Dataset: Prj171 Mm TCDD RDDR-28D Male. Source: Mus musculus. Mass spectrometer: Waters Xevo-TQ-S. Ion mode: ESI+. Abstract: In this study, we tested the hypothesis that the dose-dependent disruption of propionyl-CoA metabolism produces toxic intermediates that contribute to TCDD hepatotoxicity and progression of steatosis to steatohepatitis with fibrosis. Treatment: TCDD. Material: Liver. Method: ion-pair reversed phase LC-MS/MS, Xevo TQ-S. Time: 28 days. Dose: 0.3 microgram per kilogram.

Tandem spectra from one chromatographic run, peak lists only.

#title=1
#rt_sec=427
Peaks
150.1000 | 100.0
156.1000 | 27.8
208.0000 | 7.6
194.0000 | 3.0

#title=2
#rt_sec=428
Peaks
150.1000 | 100.0
156.1000 | 32.6
208.0000 | 5.7
194.0000 | 4.3

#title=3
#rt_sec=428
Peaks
150.1000 | 100.0
156.1000 | 24.5
208.0000 | 8.3
194.0000 | 2.7

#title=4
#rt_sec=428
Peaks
150.1000 | 100.0
156.1000 | 28.2
208.0000 | 4.1
194.0000 | 3.0

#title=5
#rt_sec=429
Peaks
150.1000 | 100.0
156.1000 | 29.8
194.0000 | 4.7
208.0000 | 3.0

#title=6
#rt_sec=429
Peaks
150.1000 | 100.0
156.1000 | 30.6
208.0000 | 4.7
194.0000 | 2.7

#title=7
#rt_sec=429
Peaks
150.1000 | 100.0
156.1000 | 37.4
208.0000 | 4.9
194.0000 | 4.8

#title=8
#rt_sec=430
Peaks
150.1000 | 100.0
156.1000 | 42.5
208.0000 | 3.9
194.0000 | 2.2

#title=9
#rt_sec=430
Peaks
150.1000 | 100.0
156.1000 | 44.1
208.0000 | 6.1
194.0000 | 6.0

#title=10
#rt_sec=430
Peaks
150.1000 | 100.0
156.1000 | 39.8
194.0000 | 5.1

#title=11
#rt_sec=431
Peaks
150.1000 | 100.0
156.1000 | 37.7
194.0000 | 5.2
208.0000 | 2.6

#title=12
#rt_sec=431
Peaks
150.1000 | 100.0
156.1000 | 41.7
208.0000 | 5.1
194.0000 | 4.8
